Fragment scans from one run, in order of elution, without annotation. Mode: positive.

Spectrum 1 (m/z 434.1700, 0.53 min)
strong (>30%): 272.113
medium (5-30%): 434.164 272.156 254.103 236.092 153.041
weak (<5%): 254.149 218.082 208.097 206.081 198.076 194.082 168.065 132.077 127.039 120.080 117.054 99.045 97.879 97.029 86.060 85.029

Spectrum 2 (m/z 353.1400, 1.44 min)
strong (>30%): 271.108
medium (5-30%): 336.109 335.124 317.113 306.097 299.102 290.102 289.118 272.092 257.092 244.098 243.113 229.097
weak (<5%): 318.099 305.113 281.093 260.092 255.721 254.080 246.076 245.091 215.119

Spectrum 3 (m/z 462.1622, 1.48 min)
strong (>30%): 163.039 138.076
medium (5-30%): 300.129 282.118 195.048 145.029 135.045 120.066
weak (<5%): 307.080 258.241 218.102 195.011 85.029

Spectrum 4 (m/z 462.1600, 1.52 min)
strong (>30%): 163.039 138.076
medium (5-30%): 300.130 282.118 282.080 265.144 247.134 195.048 145.029 135.044 120.066
weak (<5%): 307.080 218.102 213.864 203.107 199.112 195.012 192.086 175.077 163.076 135.080 88.039

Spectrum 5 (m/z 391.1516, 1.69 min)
strong (>30%): 391.153
medium (5-30%): 373.139 319.136 229.105 206.043 204.064 149.024
weak (<5%): 359.122 339.309 331.125 244.107 221.066 158.866 111.894 81.104 80.030

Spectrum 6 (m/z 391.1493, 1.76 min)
strong (>30%): 391.149
medium (5-30%): 373.137 359.122 331.126 319.137 221.067 206.043 204.063
weak (<5%): 341.109 311.099 299.100 229.105 220.058 192.063 179.056 178.048 162.063 149.023

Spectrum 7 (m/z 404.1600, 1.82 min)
strong (>30%): 207.066
medium (5-30%): 225.076 175.039 147.044 85.029
weak (<5%): 225.112 193.049 192.042 180.087 145.049 127.039 119.049 97.028 91.055

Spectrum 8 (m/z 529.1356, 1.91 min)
strong (>30%): 529.134 465.137
medium (5-30%): 191.085
weak (<5%): 515.889 365.086 365.039 347.076 304.140 303.137 231.971 202.023 192.088 151.040 143.118 128.986

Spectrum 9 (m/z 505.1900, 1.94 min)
strong (>30%): 181.053 163.040
medium (5-30%): 287.110 213.067 135.047
weak (<5%): 480.308 383.359 343.131 307.081 231.968 145.029 133.032 82.068

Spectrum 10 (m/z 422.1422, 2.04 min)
strong (>30%): 301.119 283.108 255.113
medium (5-30%): 241.097 241.065 224.072 93.070
weak (<5%): 273.122 243.123 227.119 227.083 226.075 225.149 179.107 167.053 97.028 85.029

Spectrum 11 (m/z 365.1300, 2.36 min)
strong (>30%): 365.133 305.113 245.093
medium (5-30%): 333.109 323.127 305.144 291.097 287.102 263.103
weak (<5%): 346.245 323.157 314.888 279.705 259.108 203.081 185.155 148.961 107.086 80.942

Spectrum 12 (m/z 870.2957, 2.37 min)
strong (>30%): 145.061
medium (5-30%): 611.665 393.077 331.765 264.032 211.071 208.043 199.072 195.012 101.979
weak (<5%): 824.812 355.024 213.798 173.099 155.977

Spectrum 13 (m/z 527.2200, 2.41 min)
strong (>30%): 207.066 175.039
medium (5-30%): 351.109 159.113 147.044 119.049
weak (<5%): 454.087 410.436 321.165 208.068 176.044 163.040 141.102 129.922 102.092 91.054

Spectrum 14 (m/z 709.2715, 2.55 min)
strong (>30%): 275.103 264.086 247.108 246.076
medium (5-30%): 552.200 524.206 520.171 492.176 474.164 464.181 319.128 306.098 301.120 299.103 292.082 285.088 278.102 273.087 259.108 229.098 166.086 138.092

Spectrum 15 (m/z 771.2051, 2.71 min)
strong (>30%): 313.071 177.055
medium (5-30%): 433.115 415.104 397.094 379.082 367.082 337.071 321.097 283.060 212.092 194.082 182.082 145.029
weak (<5%): 373.141 371.126 361.071 339.103 323.093 309.075 136.076 117.034

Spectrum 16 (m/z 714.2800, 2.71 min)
strong (>30%): 507.195 207.065
medium (5-30%): 682.259 539.219 520.211 506.193 367.129 217.128 177.055 175.040 166.087
weak (<5%): 538.217 488.183 446.176 353.111 341.113 339.136 276.820 241.949 216.124 163.040 147.044

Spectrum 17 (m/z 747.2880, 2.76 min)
strong (>30%): 747.287 361.080
medium (5-30%): 715.261 683.233 518.155 393.106 339.096 317.091 299.077 234.074 179.055
weak (<5%): 639.245 559.194 527.170 483.180 482.169 474.167 473.157 391.149 318.095 243.086 230.758

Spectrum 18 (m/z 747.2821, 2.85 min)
strong (>30%): 747.285 590.182 361.080
medium (5-30%): 715.257 558.170 393.107 317.090 234.073 179.056
weak (<5%): 683.226 569.204 566.086 526.133 469.734 345.108 339.095 327.944

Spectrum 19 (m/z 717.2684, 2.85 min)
strong (>30%): 717.271 685.249 560.201 528.176
medium (5-30%): 502.196 484.186 375.097 180.064 163.040
weak (<5%): 631.217 426.692 408.937 344.765 147.045 141.161

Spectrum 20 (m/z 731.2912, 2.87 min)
strong (>30%): 731.291 574.217 542.190
medium (5-30%): 699.264 543.200 528.174 516.211 514.196 502.196 498.201 484.185 483.178 389.111 331.106 218.079
weak (<5%): 470.206 455.182 376.105 361.079 339.135 317.092 179.055

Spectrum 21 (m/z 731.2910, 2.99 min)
strong (>30%): 574.216 542.190 516.211
medium (5-30%): 731.291 699.265 514.195 498.201 484.185 483.177 470.206 455.182 389.111 377.112 367.129 351.132 345.121 339.135 331.106 180.063
weak (<5%): 528.175 376.103 335.101

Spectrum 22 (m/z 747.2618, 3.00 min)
strong (>30%): 715.260 590.184 558.158 526.130 345.143
medium (5-30%): 683.223 608.189 576.164 530.158 514.169 508.120 500.155 482.140 455.113 437.102 423.088 179.056
weak (<5%): 544.138 441.095 400.382 327.129 285.120

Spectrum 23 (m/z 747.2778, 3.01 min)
strong (>30%): 747.283 715.260 683.233 345.143
medium (5-30%): 590.182 576.170 558.163 527.169 526.154 500.317 500.181 498.161 179.056
weak (<5%): 524.490 317.061 188.069

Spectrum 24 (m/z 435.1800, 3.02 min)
strong (>30%): 403.150 371.124 358.148 343.128 339.097 311.102 205.069 204.066 136.076
medium (5-30%): 385.139 357.146 325.118 321.087 315.134 293.093 287.103 283.108 280.084 259.108 255.114 241.097 172.040

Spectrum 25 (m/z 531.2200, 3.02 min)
strong (>30%): 163.039
medium (5-30%): 207.138 191.144 189.128 145.029 133.065
weak (<5%): 307.083 207.066 181.050 163.112 149.096 147.117 147.081 135.044 127.040 121.101 119.086 117.034 109.028 107.086 105.070 93.070

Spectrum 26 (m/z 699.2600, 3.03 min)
strong (>30%): 667.238 343.127
medium (5-30%): 699.264 649.227 514.158 379.127 369.107 342.116 325.117 177.055
weak (<5%): 681.249 648.084 623.248 496.150 473.934 440.944 351.094 341.111 320.128 226.049 163.006 145.029

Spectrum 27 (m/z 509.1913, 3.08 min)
strong (>30%): 463.185 349.154 331.143
medium (5-30%): 237.029 219.019 163.039 158.997 98.976
weak (<5%): 424.420 409.115 250.033 238.030 179.052 177.055 144.981 143.001 116.985

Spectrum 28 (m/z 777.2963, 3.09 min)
strong (>30%): 556.170 530.190
medium (5-30%): 777.302 745.272 713.243 620.224 588.196 562.216 515.166 512.180 497.154 338.063 298.068
weak (<5%): 574.177 544.202 542.150 528.175 502.199 312.085 285.121 218.079 180.064

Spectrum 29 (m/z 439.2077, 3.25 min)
strong (>30%): 335.126 299.103 287.103 281.091 271.107 245.092 229.096
medium (5-30%): 318.121 317.114 305.115 304.081 300.110 292.082 290.103 289.118 272.116 258.100 258.076 257.092 256.084 243.113 135.068

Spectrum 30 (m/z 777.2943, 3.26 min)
strong (>30%): 777.293 621.228 606.207 425.096 329.087
medium (5-30%): 620.214 596.182 588.193 574.175 547.881 490.195 489.185 459.171 441.126 440.124 409.100 393.071 341.110 314.063 302.229 302.100 288.083

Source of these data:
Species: Cucumis melo
Acquired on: Q Exactive
Study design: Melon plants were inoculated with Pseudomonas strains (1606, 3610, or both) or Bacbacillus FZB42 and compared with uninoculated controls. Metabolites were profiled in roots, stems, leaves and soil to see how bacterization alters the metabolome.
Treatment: Pseudomonas 1606 and 3610 together
Material: leaf 4
Dataset: bacterized plants
Repository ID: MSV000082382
